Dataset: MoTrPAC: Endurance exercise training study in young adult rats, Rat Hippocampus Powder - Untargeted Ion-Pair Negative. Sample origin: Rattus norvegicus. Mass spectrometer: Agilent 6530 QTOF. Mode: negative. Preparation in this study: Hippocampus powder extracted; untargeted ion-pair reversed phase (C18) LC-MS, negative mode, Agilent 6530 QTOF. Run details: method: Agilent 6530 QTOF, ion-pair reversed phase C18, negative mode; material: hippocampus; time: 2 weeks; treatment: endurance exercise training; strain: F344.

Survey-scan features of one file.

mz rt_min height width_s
1025.043 14.26 1.1e3 26
926.044 14.26 1.0e3 12
957.019 14.26 9.7e2 30
387.025 14.26 9.3e2 27
964.030 14.26 8.8e2 6
572.312 14.28 3.0e3 12
467.287 14.28 3.0e3 15
389.309 14.28 2.1e3 19
1065.034 14.28 2.0e3 15
496.313 14.28 1.9e3 9
494.290 14.28 1.9e3 8
327.196 14.28 1.8e3 26
1188.068 14.28 1.8e3 13
1131.053 14.28 1.7e3 26
1192.071 14.28 1.7e3 13
1102.054 14.28 1.6e3 16
1142.061 14.28 1.6e3 10
1185.052 14.28 1.6e3 8
717.414 14.28 1.5e3 7
1130.066 14.28 1.4e3 21
1044.052 14.28 1.4e3 17
1110.061 14.28 1.4e3 18
1080.055 14.28 1.3e3 22
1178.073 14.28 1.2e3 21
999.033 14.28 1.2e3 10
979.032 14.28 1.1e3 9
996.033 14.28 1.0e3 8
809.599 14.28 9.9e2 15
932.029 14.28 9.7e2 24
920.030 14.28 8.9e2 11
916.047 14.28 8.9e2 11
1111.030 14.30 1.9e3 6
1173.055 14.30 1.6e3 12
1176.063 14.30 1.5e3 18
1112.073 14.30 1.5e3 14
1146.060 14.30 1.4e3 11
1160.066 14.30 1.4e3 15
1106.054 14.30 1.4e3 22
1012.029 14.30 1.2e3 7
494.332 14.30 1.2e3 20
1020.018 14.30 1.2e3 11
951.015 14.30 1.0e3 15
989.025 14.30 9.4e2 7
1038.039 14.31 2.2e3 10
1138.073 14.31 1.8e3 18
1095.021 14.31 1.4e3 17
1029.038 14.31 1.4e3 28
1088.030 14.31 1.2e3 14
1005.016 14.33 1.1e3 18
1185.014 14.35 1.9e3 5
1191.012 14.35 1.8e3 10
1121.019 14.35 1.6e3 5
1133.020 14.35 1.6e3 23
1126.030 14.35 1.6e3 14
1066.020 14.35 1.5e3 9
1155.016 14.35 1.5e3 18
1084.018 14.35 1.5e3 18
1117.017 14.35 1.5e3 16
1010.015 14.35 1.4e3 19
1103.008 14.35 1.3e3 11
1063.006 14.35 1.3e3 15
1079.014 14.35 1.3e3 17
546.258 14.35 9.6e2 13
1196.033 14.36 1.8e3 14
1136.033 14.36 1.6e3 25
1168.021 14.36 1.6e3 11
1096.025 14.36 1.6e3 8
1039.003 14.36 1.5e3 11
586.314 14.36 1.5e3 14
1175.015 14.36 1.5e3 14
1024.009 14.36 1.4e3 19
1131.013 14.36 1.4e3 11
1135.014 14.36 1.4e3 23
605.040 14.36 1.3e3 5
471.991 14.36 1.3e3 12
1059.006 14.36 1.2e3 12
774.994 14.36 1.2e3 5
954.019 14.36 1.1e3 11
574.289 14.36 1.1e3 5
1023.002 14.36 1.0e3 10
1007.003 14.36 1.0e3 11
1090.032 14.38 1.6e3 7
1138.027 14.38 1.6e3 19
1164.034 14.38 1.6e3 12
1147.025 14.38 1.4e3 20
1178.034 14.38 1.4e3 15
1051.003 14.38 1.4e3 6
1004.010 14.38 1.3e3 11
1043.006 14.38 1.3e3 9
1153.014 14.38 1.3e3 6
1069.030 14.38 1.1e3 8
1009.002 14.38 1.1e3 11
970.030 14.38 1.1e3 6
1014.008 14.38 1.1e3 8
974.019 14.38 1.0e3 10
1003.000 14.38 9.6e2 14
1045.010 14.38 9.6e2 20
440.150 14.38 9.5e2 6
923.007 14.38 9.5e2 11
1062.042 14.40 1.5e3 11
1111.048 14.40 1.4e3 7
979.016 14.40 8.7e2 6
976.952 14.41 2.2e3 9
1098.019 14.41 2.0e3 19
1124.017 14.41 1.9e3 16
1156.026 14.41 1.8e3 15
1040.016 14.41 1.7e3 8
1054.034 14.41 1.6e3 18
1154.024 14.41 1.6e3 15
1032.027 14.41 1.6e3 17
1114.053 14.41 1.5e3 12
1011.007 14.41 1.5e3 8
1193.021 14.41 1.5e3 16
1042.028 14.41 1.4e3 20
1145.018 14.41 1.4e3 12
1109.012 14.41 1.3e3 16
512.296 14.41 1.3e3 15
1143.020 14.41 1.2e3 18
469.016 14.41 1.1e3 10
495.320 14.41 1.1e3 13
491.309 14.41 1.0e3 13
1047.022 14.41 9.8e2 12
991.004 14.41 9.2e2 8
552.071 14.43 4.0e3 10
891.977 14.43 3.3e3 10
471.253 14.43 2.9e3 11
1146.901 14.43 2.8e3 10
379.146 14.43 2.4e3 9
573.299 14.43 2.1e3 10
787.233 14.43 1.9e3 7
1148.025 14.43 1.8e3 14
1074.020 14.43 1.7e3 16
1161.015 14.43 1.6e3 17
1150.034 14.43 1.6e3 21
1106.028 14.43 1.6e3 15
1120.034 14.43 1.5e3 8
1096.016 14.43 1.5e3 10
998.020 14.43 1.4e3 22
1042.156 14.43 1.3e3 7
595.299 14.43 1.3e3 7
702.254 14.43 1.3e3 7
485.266 14.43 1.3e3 11
1021.011 14.43 1.2e3 16
957.181 14.43 1.2e3 6
1139.009 14.43 1.1e3 14
928.007 14.43 1.1e3 16
1087.029 14.43 1.1e3 4
1083.007 14.43 1.0e3 7
618.285 14.43 1.0e3 8
1069.000 14.43 1.0e3 7
493.325 14.43 9.3e2 10
461.147 14.43 8.9e2 8
894.008 14.43 8.5e2 13
1100.024 14.45 1.6e3 10
1168.041 14.45 1.5e3 17
1110.044 14.45 1.5e3 13
972.029 14.45 1.4e3 20
560.269 14.45 1.1e3 8
1001.010 14.45 1.1e3 7
1027.036 14.45 9.6e2 10
389.299 14.46 3.6e3 12
468.274 14.46 2.4e3 15
1108.024 14.46 2.0e3 22
1130.025 14.46 1.8e3 17
1128.021 14.46 1.8e3 15
1090.017 14.46 1.7e3 6
1192.024 14.46 1.7e3 8
1160.027 14.46 1.7e3 22
1102.022 14.46 1.6e3 20
1144.034 14.46 1.6e3 24
1166.027 14.46 1.6e3 16
1058.013 14.46 1.5e3 18
872.206 14.46 1.5e3 7
1072.023 14.46 1.5e3 21
1195.012 14.46 1.4e3 8
495.312 14.46 1.4e3 8
964.007 14.46 1.3e3 19
1091.005 14.46 1.3e3 12
1070.020 14.46 1.3e3 15
1171.015 14.46 1.3e3 9
648.317 14.46 1.2e3 7
407.255 14.46 1.2e3 11
1113.019 14.46 1.2e3 16
723.025 14.46 1.0e3 9
412.309 14.46 1.0e3 6
956.012 14.46 9.2e2 8
513.980 14.46 9.1e2 7
801.969 14.46 8.9e2 5
999.006 14.46 8.5e2 14
572.297 14.48 3.8e3 12
484.265 14.48 2.8e3 15
503.368 14.48 2.7e3 6
544.268 14.48 2.7e3 12
1061.927 14.48 2.4e3 13
494.318 14.48 1.7e3 10
1159.008 14.48 1.7e3 12
1116.030 14.48 1.7e3 29
953.020 14.48 1.5e3 18
872.004 14.48 1.5e3 6
1114.034 14.48 1.5e3 24
